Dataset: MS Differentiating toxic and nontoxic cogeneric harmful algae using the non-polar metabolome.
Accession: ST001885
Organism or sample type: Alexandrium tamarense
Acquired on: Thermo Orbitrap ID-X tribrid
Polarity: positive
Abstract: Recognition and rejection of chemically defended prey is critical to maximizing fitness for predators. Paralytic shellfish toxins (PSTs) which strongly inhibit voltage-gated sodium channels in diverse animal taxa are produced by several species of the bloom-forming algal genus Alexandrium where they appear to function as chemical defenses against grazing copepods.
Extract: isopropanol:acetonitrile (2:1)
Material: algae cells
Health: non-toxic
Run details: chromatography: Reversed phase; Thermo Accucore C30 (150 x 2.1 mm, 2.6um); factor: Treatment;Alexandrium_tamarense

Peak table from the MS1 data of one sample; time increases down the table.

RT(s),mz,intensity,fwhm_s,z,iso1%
384,962.724,9.0e5,3,1,55
384,989.561,8.6e5,4,1,64
384,842.687,4.3e5,4,1,59
385,1054.684,3.0e6,4,1,94
385,1068.700,2.3e6,4,1,78
385,866.630,1.0e6,4,1,62
385,1070.823,7.5e5,4,1,71
385,1022.745,5.1e5,9,1,72
385,907.522,5.1e5,4,1,79
385,1090.755,4.0e5,4,1,96
385,892.745,3.9e5,4,1,65
385,966.572,2.1e6,3,-,-
385,1092.738,1.5e6,4,1,62
385,800.604,1.0e6,2,1,51
385,970.580,9.2e5,4,1,43
385,911.745,7.2e5,4,1,66
385,814.619,3.9e5,4,1,58
386,506.530,5.9e5,4,1,35
386,437.345,4.9e5,43,-,-
386,832.241,6.3e5,4,1,72
386,675.604,5.9e5,4,1,44
386,952.703,5.3e5,4,1,75
386,878.687,5.1e5,7,-,-
387,723.601,1.4e6,4,1,49
387,872.698,1.2e6,4,1,63
387,854.630,1.0e6,4,1,57
387,1380.913,9.2e5,4,1,66
387,788.724,7.9e5,4,1,59
387,877.653,6.2e5,4,1,53
387,697.586,4.6e5,4,1,42
387,802.740,4.5e5,4,1,33
388,591.496,2.6e6,4,1,42
388,1160.003,2.2e6,3,1,68
388,701.619,2.1e6,4,1,53
388,1094.753,1.0e6,4,1,71
388,746.677,1.0e6,3,1,43
388,1280.882,7.1e5,4,1,87
388,900.729,6.2e5,5,1,73
388,1006.749,4.7e5,7,-,-
388,586.541,1.9e6,3,1,34
388,890.708,1.3e6,3,1,61
388,1147.908,6.9e5,4,1,62
388,918.738,5.0e5,3,1,76
388,551.503,4.6e5,4,1,47
388,1142.953,3.9e5,3,1,86
389,436.342,1.8e6,42,-,-
389,1186.018,1.7e6,3,1,86
389,1066.755,1.5e6,4,1,73
389,960.786,1.1e6,4,1,69
389,413.266,9.6e5,22,1,36
389,974.802,7.3e5,4,1,65
389,1474.953,6.8e5,3,1,82
389,416.373,5.4e5,43,1,33
389,902.687,5.1e5,8,-,-
389,899.818,5.1e5,3,1,55
389,920.698,4.1e5,23,-,-
389,372.319,4.0e5,6,-,-
389,612.556,3.1e6,4,1,42
389,916.724,1.4e6,3,1,47
389,1212.034,9.7e5,3,1,69
389,944.755,6.6e5,4,1,57
389,554.598,6.6e5,4,1,43
390,610.661,3.7e6,4,1,41
390,617.512,2.3e6,4,1,42
390,922.714,1.6e6,15,1,67
390,986.802,1.5e6,3,1,61
390,1000.817,1.0e6,3,1,61
390,927.669,7.1e5,6,1,66
390,921.680,4.2e5,3,1,69
390,896.698,4.1e5,6,-,-
390,743.559,1.2e6,3,1,44
390,766.635,5.1e5,4,1,40
390,940.723,3.9e5,6,1,64
391,622.661,5.5e5,9,1,58
391,693.564,4.2e5,4,1,46
391,776.598,3.9e5,6,-,-
391,636.677,4.8e5,4,1,60
391,1273.939,3.8e5,4,1,84
392,535.556,9.6e5,5,1,44
392,861.658,8.0e5,3,1,56
393,895.621,1.6e6,3,1,50
393,918.698,7.3e5,3,1,67
393,764.619,6.9e5,4,1,42
393,884.734,5.6e5,4,1,62
393,848.719,3.9e5,3,1,64
393,856.703,1.4e6,4,1,58
393,1355.805,4.5e5,4,1,66
394,879.600,6.7e5,4,-,-
394,976.616,5.8e5,4,1,74
394,1372.832,4.3e5,3,1,70
394,1121.726,1.0e6,3,1,59
394,1144.769,9.6e5,3,1,63
394,891.527,4.4e5,3,1,78
395,964.739,3.4e6,3,1,73
395,907.656,1.6e6,3,1,46
395,868.645,1.6e6,3,1,63
395,826.713,9.7e5,3,1,61
395,934.749,6.4e5,4,1,51
395,840.671,5.3e5,3,1,44
395,604.566,4.5e5,4,1,37
395,901.574,4.4e5,4,1,57
395,1004.734,4.3e5,6,1,61
395,920.677,4.1e5,3,-,-
395,892.645,1.9e6,3,1,59
395,852.672,6.2e5,4,1,57
395,1749.215,5.2e5,3,1,38
395,911.674,5.2e5,6,1,69
395,493.408,5.1e5,6,-,-
395,458.420,4.9e5,7,-,-
395,936.708,4.7e5,3,1,69
395,1034.802,4.7e5,4,1,72
396,1142.787,1.3e6,4,1,72
396,804.614,1.2e6,4,1,50
396,1016.740,1.2e6,3,1,61
396,1090.755,5.6e5,4,1,92
396,1000.817,3.1e6,4,1,74
396,944.755,1.5e6,3,1,67
397,748.567,1.2e6,4,1,53
397,921.679,1.2e6,4,1,58
397,478.389,3.3e6,7,1,29
397,1196.927,9.1e5,5,1,82
397,764.574,7.3e5,29,-,-
397,568.530,4.5e5,4,1,39
398,971.695,1.7e6,3,1,69
398,928.760,1.6e6,3,1,62
398,371.316,1.5e6,12,1,27
398,492.405,1.4e6,7,-,-
398,392.288,1.2e6,10,-,-
398,551.504,5.3e5,4,1,39
398,852.540,4.6e5,4,-,-
399,994.771,2.4e6,3,1,64
399,886.713,1.7e6,4,1,61
399,807.593,7.1e5,4,2,92
399,853.546,4.2e5,4,-,-
399,1369.821,1.5e6,4,1,82
399,1386.848,1.5e6,4,1,72
399,1200.901,1.1e6,3,1,85
399,822.682,1.0e6,4,1,59
399,1062.833,9.8e5,4,1,66
399,1076.849,7.4e5,3,1,91
399,862.656,4.8e5,3,1,61
399,1403.874,4.6e5,3,1,97
399,1456.070,4.0e5,4,1,69
400,798.640,3.1e6,4,1,77
400,992.755,1.7e6,3,1,55
400,1250.917,1.7e6,3,1,77
400,878.687,1.1e6,6,1,68
400,1142.953,9.5e5,3,1,84
400,854.687,8.1e5,6,1,54
400,688.609,6.9e5,5,1,44
400,1168.802,6.5e5,3,1,88
400,850.713,4.9e5,4,1,51
400,1006.750,4.5e5,4,-,-
400,1099.709,2.5e6,4,1,58
400,862.713,1.5e6,3,1,76
400,898.713,1.5e6,4,1,62
400,972.729,1.4e6,4,1,70
400,1144.802,1.2e6,3,1,73
400,1092.771,1.2e6,3,1,67
400,946.713,7.8e5,4,1,55
400,904.567,7.6e5,3,-,-
400,942.740,6.6e5,5,1,76
400,1121.691,6.5e5,4,1,71
400,847.574,4.9e5,3,1,48
400,818.630,4.6e5,3,1,59
400,1024.760,4.3e5,9,-,-
401,904.703,3.0e6,3,1,49
401,956.734,1.8e6,4,1,67
401,924.729,9.7e5,4,-,-
401,950.744,7.2e5,5,-,-
401,974.781,6.7e5,3,1,54
401,910.713,6.5e5,4,1,68
401,970.771,6.0e5,4,1,81
401,858.659,5.5e5,3,-,-
401,913.711,4.4e5,2,-,-
401,764.640,4.2e5,4,1,60
401,966.754,2.7e6,2,1,69
401,934.692,2.4e6,2,1,67
401,806.687,1.7e6,3,1,47
401,772.573,1.6e6,3,1,53
401,1120.769,1.5e6,4,1,76
401,948.729,1.3e6,8,-,-
401,990.755,9.7e5,3,1,71
401,930.718,9.4e5,4,-,-
401,814.620,8.4e5,5,1,49
401,872.604,7.7e5,3,1,64
401,875.717,6.2e5,4,1,31
401,874.713,6.1e5,4,-,-
401,918.660,6.1e5,3,1,69
401,872.698,6.0e5,8,1,74
401,928.702,5.6e5,2,-,-
401,1068.771,5.2e5,3,1,64
401,975.748,4.5e5,4,-,-
401,842.630,4.4e5,2,-,-
401,933.672,4.2e5,2,-,-
401,740.640,4.1e5,3,1,35
401,602.572,3.9e5,2,-,-
402,894.661,2.7e6,4,1,66
402,906.260,2.5e6,3,1,63
402,976.739,1.9e6,3,1,73
402,887.616,1.8e6,3,1,64
402,911.617,9.5e5,3,-,-
402,954.718,7.2e5,6,1,69
402,856.645,1.8e6,4,1,64
403,1308.913,4.0e5,4,-,-
404,782.645,1.4e6,6,1,59
404,1138.834,1.0e6,3,1,81
404,806.630,9.5e5,3,1,58
404,904.940,7.1e5,3,-,-
404,920.620,6.5e5,3,1,67
404,1824.450,2.5e6,2,1,135
404,1289.864,2.3e6,3,1,84
404,1800.293,1.9e6,3,1,61
404,1047.818,1.3e6,4,1,72
404,1272.838,1.3e6,3,1,70
404,173.448,1.1e6,9,-,-
404,949.732,8.9e5,8,-,-
404,1787.418,5.5e5,2,-,-
404,638.656,5.4e5,3,-,-
404,905.928,4.9e5,3,-,-
404,975.676,4.5e5,4,-,-
405,1118.786,2.5e6,4,1,81
405,680.703,2.2e6,4,1,47
405,694.719,1.9e6,4,1,50
405,892.724,1.7e6,4,1,56
405,950.802,1.6e6,4,1,70
405,1761.403,1.1e6,3,1,135
405,1192.879,4.6e5,3,-,-
405,935.212,4.1e5,2,-,-
405,936.786,2.4e6,4,1,62
405,1777.356,1.8e6,4,1,145
405,876.672,1.2e6,3,1,55
405,976.817,9.5e5,5,1,44
405,1002.698,7.9e5,3,1,76
405,1022.754,7.7e5,3,1,101
405,858.718,5.8e5,10,-,-
406,812.698,3.1e6,4,1,69
406,1382.928,2.2e6,3,1,70
406,173.449,1.0e6,7,-,-
406,1150.886,6.9e5,3,1,113
406,974.673,6.7e5,5,-,-
406,1219.863,3.9e5,2,-,-
406,870.661,1.8e6,4,1,86
406,962.802,9.3e5,4,-,-
406,939.726,8.4e5,2,-,-
406,1748.291,8.2e5,3,-,-
406,938.723,8.2e5,5,-,-
406,714.603,7.9e5,4,-,-
406,1099.742,6.4e5,3,-,-
407,1797.303,2.0e6,3,1,112
407,1120.801,1.0e6,2,1,77
407,1828.375,1.0e6,3,1,76
407,804.672,8.1e5,3,1,69
407,1803.262,6.5e5,3,-,-
407,942.739,5.6e5,3,-,-
407,970.807,4.6e5,6,1,73
407,1246.850,4.2e5,3,-,-
407,928.757,4.0e5,4,-,-
407,918.740,3.7e6,2,1,62
407,900.729,2.1e6,4,1,73
407,834.713,1.5e6,4,1,71
407,1823.320,5.6e5,2,1,105
407,879.691,4.8e5,3,-,-
407,361.222,4.2e5,3,-,-
408,978.754,2.7e6,3,1,59
408,1847.319,2.5e6,3,1,124
408,1014.833,2.3e6,3,1,79
408,988.818,1.9e6,4,1,64
408,988.739,1.5e6,3,1,75
408,647.459,1.4e6,4,1,39
408,992.770,1.3e6,4,1,74
408,880.703,1.3e6,5,1,79
408,848.698,8.7e5,4,-,-
408,1192.932,7.7e5,3,1,114
408,925.732,7.6e5,7,-,-
408,1332.913,6.5e5,4,1,93
408,1852.274,6.2e5,2,1,156
408,844.645,5.6e5,4,1,80
408,595.650,5.5e5,4,-,-
408,740.640,5.2e5,4,-,-
408,925.712,4.5e5,3,-,-
408,1000.797,4.4e5,3,1,70
408,914.636,4.1e5,4,-,-
408,715.607,4.0e5,3,-,-
409,915.748,2.9e6,3,1,49
409,959.687,2.8e6,4,1,55
409,854.745,2.8e6,3,1,59
409,858.661,2.5e6,4,1,74
409,508.545,1.8e6,4,1,54
409,800.604,1.5e6,3,-,-
409,1028.849,1.5e6,3,1,74
409,896.677,1.2e6,7,-,-
409,856.703,1.2e6,7,1,68
409,876.729,7.8e5,4,-,-
409,974.723,7.3e5,4,1,77
409,953.605,6.2e5,4,1,82
409,973.703,5.6e5,3,1,89
409,1020.823,5.2e5,4,-,-
409,765.578,4.0e5,7,-,-
409,914.745,3.1e6,2,-,-
409,1149.758,2.7e6,3,1,82
409,1061.834,1.1e6,3,1,68
409,974.744,6.9e5,8,1,82
409,1561.138,4.7e5,2,1,89
410,1170.818,3.4e6,3,1,87
410,1064.849,2.7e6,3,1,72
410,917.579,2.3e6,3,1,54
410,930.719,1.6e6,8,1,63
410,924.729,1.2e6,5,-,-
410,926.745,1.2e6,5,-,-
410,847.647,6.3e5,4,1,83
410,955.700,6.1e5,4,1,73
410,976.760,6.1e5,5,1,60
410,849.700,5.8e5,5,-,-
410,926.781,5.4e5,4,-,-
410,1006.807,5.3e5,3,1,83
410,1008.766,4.2e5,3,1,99
410,1012.781,4.1e5,3,-,-
410,828.671,3.8e5,7,-,-
410,534.561,3.8e5,3,-,-
410,891.527,1.7e6,3,1,51
410,1078.865,1.6e6,4,1,72
410,579.535,1.3e6,3,1,37
410,978.776,5.7e5,4,1,76
410,1049.727,5.6e5,3,-,-
411,619.527,2.2e6,3,1,48
411,1216.065,1.9e6,2,1,93
411,908.734,1.1e6,10,1,88
411,882.718,9.9e5,4,-,-
411,1211.110,8.4e5,2,1,87
411,897.680,8.3e5,6,-,-
411,1005.716,6.0e5,7,1,62
411,860.734,4.3e5,7,-,-
411,976.797,4.0e5,3,-,-
411,1070.787,3.3e6,4,1,78
411,537.572,3.3e6,3,1,36
411,624.677,1.9e6,3,1,43
411,911.687,1.3e6,2,-,-
411,1007.289,1.3e6,3,1,91
411,638.692,1.3e6,3,1,54
411,958.749,1.1e6,6,1,80
411,940.739,1.0e6,4,1,55
411,832.703,7.6e5,3,1,39
411,1486.171,6.9e5,2,1,79
411,716.640,6.7e5,2,-,-
411,905.606,5.7e5,4,-,-
411,1004.827,4.8e5,5,-,-
412,872.677,1.4e6,4,-,-
412,846.661,9.2e5,6,-,-
412,1176.902,6.4e5,4,-,-
412,1026.776,5.4e5,5,-,-
412,926.724,4.8e5,3,-,-
412,1536.183,4.6e5,3,-,-
412,1454.229,3.9e5,3,-,-
412,1122.785,2.1e6,3,1,68
412,1196.834,1.8e6,4,1,71
412,1801.334,1.1e6,3,1,130
412,990.755,1.1e6,4,1,86
412,976.739,5.0e5,3,-,-
413,1146.817,2.9e6,2,-,-
413,961.703,2.0e6,4,-,-
413,1851.350,1.8e6,2,1,125
413,1308.913,1.7e6,4,1,74
413,1699.288,5.4e5,4,1,150
413,903.748,3.9e5,9,-,-
413,1749.303,1.8e6,3,1,115
413,1022.754,1.4e6,3,1,52
413,888.708,1.1e6,3,-,-
413,859.722,6.5e5,4,-,-
413,847.664,5.8e5,6,-,-
413,955.621,5.5e5,4,1,70
413,1856.305,5.4e5,3,1,101
413,1027.779,4.0e5,6,-,-
413,656.583,3.9e5,6,-,-
414,850.713,3.8e6,3,1,53
414,1096.802,2.2e6,4,1,81
414,820.646,2.1e6,4,1,55
414,952.760,1.3e6,4,-,-
414,928.739,1.2e6,3,1,63
414,1647.256,1.2e6,2,1,111
414,946.692,1.1e6,4,1,87
414,1754.258,1.0e6,2,1,89
414,952.796,8.8e5,4,1,67
414,876.729,7.7e5,4,1,58
414,1062.797,7.0e5,3,1,78
414,942.755,6.9e5,5,1,82
414,856.672,6.9e5,2,-,-
414,878.745,6.1e5,3,1,60
414,1652.212,5.0e5,3,1,134
414,1007.635,4.3e5,3,-,-
414,945.610,4.3e5,2,-,-
414,963.769,4.1e5,3,-,-
414,875.696,3.8e5,3,-,-
415,882.719,2.0e6,4,1,60
415,830.687,9.1e5,6,1,51
415,855.669,5.9e5,4,-,-
415,960.765,5.3e5,7,1,70
415,1363.063,4.4e5,3,1,78
415,954.718,4.3e5,3,1,56
415,372.319,4.1e5,16,-,-
